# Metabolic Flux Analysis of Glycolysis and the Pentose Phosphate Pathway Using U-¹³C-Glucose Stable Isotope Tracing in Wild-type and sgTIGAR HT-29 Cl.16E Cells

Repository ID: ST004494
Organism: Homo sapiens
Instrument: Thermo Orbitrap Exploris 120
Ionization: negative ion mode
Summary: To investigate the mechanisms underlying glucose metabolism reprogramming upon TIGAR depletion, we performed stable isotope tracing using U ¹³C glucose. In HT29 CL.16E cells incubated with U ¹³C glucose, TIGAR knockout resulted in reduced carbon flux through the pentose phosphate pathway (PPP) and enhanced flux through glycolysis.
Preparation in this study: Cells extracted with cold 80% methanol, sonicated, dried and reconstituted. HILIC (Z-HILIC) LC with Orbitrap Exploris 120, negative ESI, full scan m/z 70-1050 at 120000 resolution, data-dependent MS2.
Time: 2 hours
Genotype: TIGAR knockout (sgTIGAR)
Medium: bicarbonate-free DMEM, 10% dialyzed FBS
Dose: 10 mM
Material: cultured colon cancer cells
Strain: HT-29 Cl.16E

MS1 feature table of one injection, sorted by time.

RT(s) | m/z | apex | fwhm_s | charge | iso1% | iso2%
248 | 411.993 | 3.9e5 | 2 | - | - | -
248 | 809.019 | 2.4e5 | 2 | - | - | -
248 | 81.953 | 1.9e5 | 3 | - | - | -
248 | 143.952 | 1.8e5 | 3 | - | - | -
248 | 777.117 | 1.8e5 | 2 | - | - | -
248 | 137.034 | 1.8e5 | 4 | - | - | -
248 | 199.039 | 1.8e5 | 2 | - | - | -
248 | 72.993 | 1.8e5 | 5 | - | - | -
248 | 662.022 | 1.7e5 | 2 | - | - | -
248 | 521.033 | 6.7e5 | 2 | 1 | 13 | 19
248 | 125.005 | 4.4e5 | 3 | - | - | -
248 | 203.082 | 2.3e5 | 2 | - | - | -
248 | 646.048 | 2.2e5 | 2 | - | - | -
248 | 787.036 | 2.1e5 | 2 | - | - | -
248 | 298.130 | 2.0e5 | 4 | - | - | -
248 | 668.077 | 1.7e5 | 2 | - | - | -
249 | 117.019 | 7.2e5 | 2 | - | - | -
249 | 537.007 | 5.6e5 | 2 | - | - | -
249 | 374.037 | 5.0e5 | 2 | - | - | -
249 | 630.121 | 3.6e5 | 2 | - | - | -
249 | 574.963 | 2.8e5 | 3 | - | - | -
249 | 771.062 | 2.6e5 | 1 | - | - | -
249 | 749.081 | 2.6e5 | 2 | - | - | -
249 | 383.100 | 2.6e5 | 2 | - | - | -
249 | 755.135 | 2.4e5 | 1 | - | - | -
249 | 115.004 | 1.8e5 | 2 | - | - | -
249 | 106.981 | 1.8e5 | 3 | - | - | -
249 | 197.155 | 1.7e5 | 4 | - | - | -
249 | 624.066 | 1.7e5 | 2 | - | - | -
249 | 136.033 | 8.2e5 | 4 | - | - | -
249 | 130.087 | 6.2e5 | 5 | - | - | -
249 | 293.033 | 5.8e5 | 4 | 1 | 9 | -
249 | 433.975 | 5.7e5 | 3 | - | - | -
249 | 396.019 | 4.6e5 | 3 | - | - | -
249 | 380.092 | 2.2e5 | 2 | - | - | -
249 | 299.088 | 2.2e5 | 3 | - | - | -
249 | 268.094 | 2.1e5 | 2 | - | - | -
249 | 253.145 | 2.0e5 | 4 | - | - | -
249 | 418.001 | 8.1e5 | 3 | - | - | -
249 | 116.929 | 4.7e5 | 4 | - | - | -
249 | 543.015 | 3.9e5 | 3 | - | - | -
249 | 587.026 | 3.0e5 | 2 | - | - | -
249 | 727.968 | 2.7e5 | 1 | - | - | -
249 | 230.078 | 2.5e5 | 2 | - | - | -
249 | 138.040 | 2.1e5 | 4 | - | - | -
249 | 641.091 | 1.9e5 | 33 | - | - | -
249 | 424.055 | 5.7e5 | 1 | - | - | -
249 | 564.997 | 5.6e5 | 1 | - | - | -
249 | 430.110 | 3.0e5 | 1 | - | - | -
249 | 158.939 | 2.7e5 | 3 | - | - | -
249 | 593.081 | 2.7e5 | 1 | - | - | -
249 | 577.107 | 2.5e5 | 1 | - | - | -
249 | 734.023 | 2.1e5 | 1 | - | - | -
249 | 711.994 | 1.8e5 | 1 | - | - | -
250 | 364.092 | 1.4e6 | 1 | - | - | -
250 | 282.026 | 1.3e6 | 1 | - | - | -
250 | 89.024 | 1.3e6 | 3 | - | - | -
250 | 442.133 | 1.0e6 | 1 | - | - | -
250 | 374.094 | 6.3e5 | 1 | - | - | -
250 | 72.009 | 6.0e5 | 1 | - | - | -
250 | 220.007 | 5.4e5 | 1 | - | - | -
250 | 92.034 | 5.3e5 | 4 | - | - | -
250 | 347.075 | 5.0e5 | 1 | - | - | -
250 | 447.150 | 4.9e5 | 1 | - | - | -
250 | 275.054 | 3.4e5 | 1 | - | - | -
250 | 181.966 | 3.2e5 | 1 | - | - | -
250 | 210.981 | 2.5e5 | 1 | - | - | -
250 | 215.040 | 1.4e6 | 1 | - | - | -
250 | 142.020 | 1.2e6 | 1 | - | - | -
250 | 161.045 | 1.1e6 | 1 | - | - | -
250 | 112.052 | 9.0e5 | 4 | - | - | -
250 | 276.070 | 8.6e5 | 1 | - | - | -
250 | 235.037 | 7.7e5 | 1 | - | - | -
250 | 119.017 | 7.0e5 | 2 | - | - | -
250 | 113.024 | 4.9e5 | 1 | - | - | -
250 | 114.056 | 4.4e5 | 7 | - | - | -
250 | 71.014 | 4.0e5 | 1 | - | - | -
250 | 167.066 | 3.8e5 | 1 | - | - | -
250 | 179.056 | 3.4e5 | 7 | - | - | -
250 | 101.024 | 3.2e5 | 1 | - | - | -
250 | 370.017 | 1.9e6 | 1 | - | - | -
250 | 170.043 | 1.2e6 | 2 | - | - | -
250 | 288.014 | 1.2e6 | 1 | - | - | -
250 | 294.068 | 9.2e5 | 1 | - | - | -
250 | 85.004 | 4.8e5 | 6 | - | - | -
250 | 724.107 | 4.5e5 | 1 | - | - | -
250 | 698.028 | 1.8e6 | 1 | - | - | -
250 | 616.026 | 1.7e6 | 1 | - | - | -
250 | 534.023 | 1.7e6 | 1 | - | - | -
250 | 376.071 | 1.6e6 | 1 | - | - | -
250 | 786.087 | 1.4e6 | 1 | - | - | -
250 | 485.003 | 8.9e5 | 4 | - | - | -
250 | 403.000 | 5.6e5 | 2 | - | - | -
251 | 505.100 | 1.1e6 | 2 | - | - | -
251 | 282.976 | 1.6e6 | 2 | - | - | -
251 | 364.979 | 1.5e6 | 2 | - | - | -
251 | 692.991 | 1.0e6 | 6 | - | - | -
251 | 895.019 | 9.4e5 | 3 | - | - | -
251 | 977.021 | 5.3e5 | 2 | - | - | -
251 | 591.024 | 4.1e5 | 1 | - | - | -
251 | 701.022 | 1.8e6 | 3 | - | - | -
251 | 291.007 | 1.7e6 | 5 | - | - | -
251 | 127.001 | 1.5e6 | 2 | - | - | -
251 | 551.054 | 1.4e6 | 1 | - | - | -
251 | 610.988 | 1.1e6 | 10 | - | - | -
251 | 669.107 | 8.5e5 | 1 | - | - | -
251 | 537.017 | 1.9e6 | 3 | - | - | -
251 | 772.997 | 1.7e6 | 5 | - | - | -
251 | 850.023 | 1.0e6 | 2 | - | - | -
251 | 587.103 | 7.9e5 | 2 | - | - | -
251 | 76.256 | 7.0e5 | 1 | - | - | -
251 | 143.024 | 5.4e5 | 1 | - | - | -
251 | 76.897 | 4.8e5 | 2 | - | - | -
252 | 119.054 | 1.7e6 | 4 | - | - | -
252 | 455.013 | 1.4e6 | 4 | - | - | -
252 | 143.991 | 8.4e5 | 2 | - | - | -
252 | 1020.084 | 1.5e6 | 2 | - | - | -
252 | 198.976 | 1.4e6 | 8 | - | - | -
252 | 606.995 | 9.9e5 | 11 | - | - | -
252 | 446.981 | 9.2e5 | 4 | - | - | -
252 | 937.003 | 6.5e5 | 3 | - | - | -
252 | 137.759 | 6.4e5 | 3 | - | - | -
252 | 283.060 | 5.9e5 | 2 | - | - | -
252 | 209.004 | 5.7e5 | 2 | - | - | -
252 | 158.260 | 6.2e5 | 9 | - | - | -
253 | 783.025 | 1.1e6 | 4 | - | - | -
253 | 76.256 | 8.2e5 | 3 | - | - | -
253 | 973.529 | 1.5e6 | 4 | - | - | -
253 | 1043.552 | 1.3e6 | 4 | - | - | -
253 | 203.074 | 1.3e6 | 7 | - | - | -
253 | 97.784 | 6.9e5 | 2 | - | - | -
253 | 619.019 | 1.7e6 | 6 | - | - | -
253 | 986.012 | 1.5e6 | 10 | - | - | -
253 | 855.000 | 8.8e5 | 7 | - | - | -
254 | 293.005 | 1.4e6 | 2 | - | - | -
254 | 124.002 | 8.4e5 | 6 | - | - | -
254 | 117.258 | 6.0e5 | 10 | - | - | -
254 | 106.784 | 1.4e6 | 9 | - | - | -
254 | 1015.032 | 1.1e6 | 2 | - | - | -
254 | 306.021 | 8.3e5 | 5 | - | - | -
254 | 387.013 | 1.7e6 | 11 | - | - | -
254 | 141.012 | 1.4e6 | 5 | - | - | -
254 | 387.005 | 8.1e5 | 1 | - | - | -
254 | 879.546 | 8.0e5 | 5 | - | - | -
255 | 904.009 | 1.7e6 | 10 | - | - | -
255 | 800.049 | 1.2e6 | 8 | - | - | -
255 | 96.757 | 7.5e5 | 7 | - | - | -
255 | 137.759 | 6.9e5 | 3 | - | - | -
255 | 633.070 | 1.6e6 | 7 | - | - | -
255 | 882.052 | 1.1e6 | 8 | - | - | -
255 | 88.672 | 1.1e6 | 8 | - | - | -
255 | 879.070 | 8.4e5 | 3 | - | - | -
255 | 76.256 | 7.6e5 | 6 | - | - | -
255 | 283.029 | 6.6e5 | 5 | - | - | -
255 | 141.131 | 4.9e5 | 2 | - | - | -
256 | 469.007 | 1.9e6 | 5 | - | - | -
256 | 932.027 | 1.9e6 | 2 | 2 | 73 | -
256 | 879.072 | 7.9e5 | 4 | - | - | -
256 | 905.010 | 4.7e5 | 3 | - | - | -
256 | 551.060 | 1.8e6 | 5 | - | - | -
256 | 365.031 | 8.7e5 | 3 | - | - | -
256 | 895.018 | 7.7e5 | 13 | - | - | -
256 | 387.043 | 1.9e6 | 4 | - | - | -
256 | 427.019 | 1.3e6 | 15 | - | - | -
257 | 202.074 | 1.1e6 | 10 | - | - | -
257 | 740.003 | 1.1e6 | 15 | - | - | -
257 | 552.050 | 8.2e5 | 5 | - | - | -
257 | 305.007 | 6.6e5 | 6 | - | - | -
257 | 1014.531 | 1.3e6 | 4 | - | - | -
257 | 472.037 | 1.1e6 | 10 | - | - | -
257 | 850.023 | 9.5e5 | 3 | - | - | -
257 | 591.025 | 9.1e5 | 13 | - | - | -
257 | 944.508 | 6.4e5 | 2 | - | - | -
257 | 373.010 | 1.5e6 | 8 | - | - | -
257 | 305.043 | 5.4e5 | 1 | - | - | -
258 | 891.025 | 1.2e6 | 6 | - | - | -
258 | 551.010 | 1.1e6 | 4 | - | - | -
258 | 1043.552 | 1.1e6 | 2 | - | - | -
258 | 921.049 | 7.1e5 | 3 | - | - | -
258 | 601.034 | 7.8e5 | 2 | - | - | -
259 | 145.966 | 5.3e5 | 2 | - | - | -
259 | 272.019 | 1.4e6 | 2 | - | - | -
259 | 447.035 | 1.2e6 | 9 | - | - | -
259 | 928.043 | 1.1e6 | 2 | - | - | -
259 | 390.034 | 1.0e6 | 5 | - | - | -
259 | 985.510 | 7.1e5 | 7 | - | - | -
259 | 96.757 | 6.2e5 | 2 | - | - | -
259 | 987.012 | 5.6e5 | 2 | - | - | -
259 | 446.982 | 5.6e5 | 2 | - | - | -
259 | 225.995 | 4.7e5 | 3 | - | - | -
259 | 974.030 | 9.7e5 | 6 | - | - | -
259 | 879.073 | 6.7e5 | 3 | - | - | -
259 | 96.757 | 4.8e5 | 2 | - | - | -
260 | 469.007 | 1.3e6 | 3 | - | - | -
260 | 977.021 | 4.7e5 | 7 | - | - | -
260 | 345.015 | 1.3e6 | 9 | - | - | -
260 | 141.131 | 4.4e5 | 2 | - | - | -
260 | 141.008 | 4.0e5 | 5 | - | - | -
260 | 732.016 | 5.7e5 | 5 | - | - | -
260 | 241.093 | 4.7e5 | 3 | - | - | -
261 | 552.050 | 5.2e5 | 3 | - | - | -
261 | 658.000 | 8.7e5 | 12 | - | - | -
261 | 862.506 | 7.8e5 | 3 | - | - | -
261 | 509.022 | 1.5e6 | 15 | - | - | -
261 | 822.006 | 1.2e6 | 15 | - | - | -
262 | 209.004 | 5.7e5 | 4 | - | - | -
262 | 903.507 | 7.8e5 | 4 | - | - | -
262 | 1026.512 | 6.8e5 | 5 | - | - | -
262 | 977.930 | 2.8e5 | 2 | - | - | -
262 | 568.009 | 6.0e5 | 8 | - | - | -
262 | 308.031 | 4.1e5 | 2 | - | - | -
262 | 82.112 | 2.2e5 | 5 | - | - | -
262 | 410.987 | 1.7e6 | 5 | 1 | 13 | -
262 | 987.014 | 5.4e5 | 2 | - | - | -
262 | 483.133 | 4.2e5 | 2 | - | - | -
262 | 741.004 | 3.8e5 | 4 | - | - | -
262 | 891.526 | 3.2e5 | 3 | - | - | -
262 | 320.997 | 3.1e5 | 7 | - | - | -
262 | 783.026 | 2.8e5 | 6 | - | - | -
263 | 492.990 | 1.6e6 | 10 | - | - | -
263 | 780.001 | 9.7e5 | 3 | - | - | -
263 | 112.052 | 7.0e5 | 11 | - | - | -
263 | 1037.990 | 6.1e5 | 3 | - | - | -
263 | 606.985 | 3.4e5 | 5 | - | - | -
263 | 100.335 | 2.3e5 | 5 | - | - | -
263 | 651.009 | 2.1e5 | 5 | - | - | -
263 | 813.015 | 1.2e6 | 18 | - | - | -
263 | 485.003 | 1.2e6 | 9 | - | - | -
263 | 914.986 | 7.6e5 | 5 | - | - | -
263 | 918.979 | 3.8e5 | 4 | - | - | -
263 | 997.490 | 2.4e5 | 4 | - | - | -
263 | 91.223 | 2.1e5 | 4 | - | - | -
263 | 423.112 | 1.3e6 | 3 | - | - | -
263 | 116.072 | 4.8e5 | 4 | - | - | -
263 | 780.503 | 3.6e5 | 2 | - | - | -
263 | 179.056 | 3.2e5 | 3 | - | - | -
263 | 944.007 | 1.1e6 | 4 | 2 | 65 | -
263 | 996.989 | 5.7e5 | 5 | - | - | -
264 | 862.004 | 1.0e6 | 6 | - | - | -
264 | 403.000 | 7.4e5 | 7 | - | - | -
264 | 305.014 | 5.6e5 | 4 | - | - | -
264 | 833.485 | 4.8e5 | 3 | - | - | -
264 | 529.038 | 3.2e5 | 3 | - | - | -
264 | 120.032 | 2.9e5 | 6 | - | - | -
264 | 1026.010 | 9.6e5 | 7 | - | - | -
264 | 955.988 | 7.0e5 | 4 | - | - | -
264 | 575.997 | 5.5e5 | 7 | - | - | -
264 | 709.979 | 4.2e5 | 2 | - | - | -
264 | 202.026 | 3.3e5 | 2 | - | - | -
264 | 781.004 | 2.6e5 | 3 | - | - | -
264 | 164.039 | 6.4e5 | 8 | - | - | -
264 | 821.504 | 4.4e5 | 4 | - | - | -
264 | 493.994 | 2.6e5 | 5 | - | - | -
264 | 814.018 | 2.5e5 | 4 | - | - | -
264 | 469.012 | 3.2e5 | 2 | - | - | -
264 | 927.468 | 2.5e5 | 5 | - | - | -
265 | 885.965 | 4.4e5 | 7 | - | - | -
265 | 1003.051 | 3.6e5 | 3 | - | - | -
265 | 659.001 | 2.5e5 | 2 | - | - | -
265 | 149.046 | 2.1e5 | 2 | - | - | -
265 | 112.922 | 2.0e5 | 3 | - | - | -
265 | 873.984 | 7.9e5 | 5 | 2 | 55 | -
265 | 967.968 | 3.9e5 | 5 | - | - | -
265 | 956.489 | 3.6e5 | 5 | - | - | -
265 | 881.972 | 2.6e5 | 2 | - | - | -
265 | 143.991 | 1.6e6 | 7 | - | - | -
265 | 201.025 | 1.3e6 | 5 | - | - | -
265 | 1008.970 | 8.5e5 | 5 | - | - | -
265 | 791.982 | 8.2e5 | 5 | - | - | -
265 | 915.488 | 3.6e5 | 4 | - | - | -
265 | 1009.471 | 3.5e5 | 3 | - | - | -
265 | 968.470 | 2.2e5 | 5 | - | - | -
265 | 76.256 | 1.7e5 | 1 | - | - | -
266 | 141.020 | 1.0e6 | 4 | - | - | -
266 | 926.967 | 8.0e5 | 7 | - | - | -
266 | 127.001 | 6.5e5 | 1 | - | - | -
266 | 750.980 | 6.4e5 | 4 | - | - | -
266 | 828.989 | 2.0e5 | 2 | - | - | -
266 | 832.983 | 7.5e5 | 7 | - | - | -
266 | 225.994 | 5.8e5 | 8 | - | - | -
266 | 1016.957 | 1.9e5 | 5 | - | - | -
266 | 978.025 | 1.8e5 | 3 | - | - | -
266 | 718.013 | 4.2e5 | 5 | - | - | -
266 | 673.028 | 1.8e5 | 3 | - | - | -
266 | 201.026 | 1.5e6 | 9 | - | - | -
266 | 305.034 | 3.7e5 | 3 | - | - | -
266 | 803.962 | 3.4e5 | 1 | - | - | -
266 | 492.051 | 2.3e5 | 4 | - | - | -
266 | 668.977 | 1.8e5 | 6 | - | - | -
267 | 731.012 | 1.9e6 | 16 | - | - | -
267 | 554.007 | 5.5e5 | 5 | - | - | -
267 | 472.004 | 4.9e5 | 11 | - | - | -
267 | 387.043 | 3.1e5 | 4 | - | - | -
267 | 927.970 | 2.3e5 | 1 | - | - | -
267 | 893.952 | 2.3e5 | 2 | - | - | -
267 | 733.013 | 1.8e5 | 3 | - | - | -
267 | 217.003 | 6.7e5 | 60 | - | - | -
267 | 246.042 | 4.8e5 | 7 | - | - | -
267 | 127.001 | 4.8e5 | 4 | - | - | -
267 | 836.976 | 3.7e5 | 8 | - | - | -
267 | 938.947 | 2.7e5 | 5 | 2 | 77 | -
267 | 636.010 | 4.8e5 | 8 | - | - | -
267 | 1020.951 | 2.9e5 | 2 | - | - | -
267 | 815.943 | 2.2e5 | 5 | - | - | -
267 | 390.001 | 6.3e5 | 5 | - | - | -
267 | 844.964 | 5.7e5 | 6 | - | - | -
267 | 307.998 | 5.7e5 | 9 | - | - | -
267 | 130.087 | 4.2e5 | 24 | - | - | -
267 | 762.961 | 4.0e5 | 6 | - | - | -
267 | 778.992 | 2.7e5 | 7 | - | - | -
267 | 779.960 | 1.8e5 | 3 | - | - | -
267 | 987.935 | 1.8e5 | 3 | - | - | -
268 | 758.967 | 2.3e5 | 3 | - | - | -
268 | 1032.930 | 1.9e5 | 6 | - | - | -
268 | 991.928 | 1.8e5 | 3 | - | - | -
268 | 335.148 | 1.7e5 | 8 | - | - | -
268 | 200.054 | 1.7e6 | 4 | - | - | -
268 | 305.036 | 2.5e5 | 2 | - | - | -
268 | 672.971 | 4.1e5 | 6 | 1 | 17 | -
268 | 696.989 | 2.9e5 | 7 | - | - | -
268 | 852.951 | 2.4e5 | 3 | - | - | -
268 | 721.959 | 2.1e5 | 5 | - | - | -
269 | 85.004 | 3.9e5 | 17 | - | - | -
269 | 897.946 | 2.2e5 | 5 | - | - | -
269 | 845.465 | 2.0e5 | 6 | - | - | -
269 | 774.942 | 1.7e5 | 3 | - | - | -
269 | 143.991 | 1.7e6 | 4 | - | - | -
269 | 119.017 | 6.7e5 | 3 | - | - | -
269 | 249.016 | 2.1e5 | 2 | - | - | -
269 | 259.091 | 2.7e5 | 3 | - | - | -
269 | 141.021 | 4.4e5 | 1 | - | - | -
269 | 754.973 | 3.8e5 | 7 | - | - | -
269 | 856.944 | 1.8e5 | 5 | - | - | -
270 | 443.141 | 2.4e5 | 2 | - | - | -
270 | 811.950 | 1.7e5 | 3 | - | - | -
270 | 161.046 | 1.9e5 | 3 | - | - | -
270 | 143.022 | 4.3e5 | 1 | - | - | -
270 | 614.986 | 1.9e5 | 8 | - | - | -
270 | 680.957 | 1.7e5 | 6 | - | - | -
270 | 506.136 | 2.1e5 | 3 | - | - | -
271 | 223.028 | 4.4e5 | 5 | - | - | -
271 | 154.062 | 4.4e5 | 1 | - | - | -
271 | 165.040 | 7.9e5 | 2 | - | - | -
271 | 135.030 | 3.2e5 | 4 | - | - | -
271 | 119.017 | 9.8e5 | 2 | 1 | 5 | 5
271 | 648.046 | 5.6e5 | 2 | 1 | 22 | 13
271 | 672.008 | 4.7e5 | 2 | 1 | 19 | -
271 | 754.010 | 3.6e5 | 2 | 1 | 24 | 14
271 | 836.014 | 2.6e5 | 2 | 1 | 29 | -
272 | 88.040 | 1.3e6 | 1 | - | - | -
272 | 402.037 | 1.0e6 | 3 | 1 | 14 | 8
272 | 484.040 | 7.6e5 | 2 | 1 | 15 | 9
272 | 566.043 | 7.0e5 | 2 | 1 | 17 | 8
272 | 172.958 | 5.6e5 | 1 | - | - | -
272 | 730.049 | 2.8e5 | 2 | 1 | 21 | -
272 | 590.004 | 2.4e5 | 2 | - | - | -
272 | 851.024 | 2.1e5 | 2 | - | - | -
272 | 524.033 | 1.7e5 | 2 | - | - | -
272 | 320.034 | 1.1e6 | 2 | 1 | 7 | 8
272 | 196.994 | 8.2e5 | 1 | - | - | -
272 | 238.031 | 5.8e5 | 3 | - | - | -
272 | 663.057 | 3.6e5 | 2 | - | - | -
272 | 769.022 | 3.0e5 | 2 | - | - | -
272 | 127.051 | 2.6e5 | 2 | - | - | -
272 | 173.045 | 2.6e5 | 1 | - | - | -
272 | 745.060 | 1.7e5 | 2 | 1 | 22 | -
272 | 221.031 | 1.3e6 | 2 | 1 | 6 | -
272 | 196.054 | 6.8e5 | 1 | - | - | -
272 | 178.984 | 5.8e5 | 2 | - | - | -
272 | 417.048 | 4.5e5 | 2 | 1 | 14 | 21
272 | 687.018 | 3.4e5 | 2 | - | - | -
272 | 134.047 | 3.0e5 | 11 | - | - | -
272 | 83.025 | 3.0e5 | 4 | - | - | -
272 | 124.007 | 2.3e5 | 4 | - | - | -
272 | 85.029 | 1.7e5 | 6 | - | - | -
272 | 159.002 | 1.8e6 | 2 | - | - | -
272 | 215.065 | 9.2e5 | 2 | 1 | 8 | 6
272 | 135.030 | 7.5e5 | 6 | - | - | -
272 | 499.051 | 4.7e5 | 2 | 1 | 12 | 17
272 | 335.045 | 4.3e5 | 2 | 1 | 11 | 15
272 | 581.054 | 4.3e5 | 2 | 1 | 18 | 18
272 | 130.051 | 3.0e5 | 4 | - | - | -
272 | 92.034 | 2.8e5 | 4 | - | - | -
272 | 129.019 | 2.4e5 | 4 | - | - | -
272 | 596.065 | 2.3e5 | 2 | - | - | -
272 | 298.130 | 2.2e5 | 5 | - | - | -
272 | 678.068 | 2.2e5 | 2 | - | - | -
272 | 784.032 | 1.8e5 | 2 | - | - | -
273 | 203.029 | 1.8e6 | 2 | 1 | 7 | -
273 | 280.029 | 4.8e5 | 2 | - | - | -
273 | 185.054 | 4.3e5 | 2 | - | - | -
273 | 75.009 | 3.6e5 | 4 | - | - | -
273 | 137.036 | 3.3e5 | 1 | - | - | -
273 | 183.061 | 2.6e5 | 3 | - | - | -
273 | 253.042 | 2.3e5 | 2 | - | - | -
273 | 404.105 | 2.1e5 | 3 | - | - | -
273 | 154.947 | 1.3e6 | 2 | - | - | -
273 | 89.024 | 6.3e5 | 5 | - | - | -
273 | 177.040 | 4.2e5 | 3 | - | - | -
273 | 251.076 | 3.8e5 | 2 | - | - | -
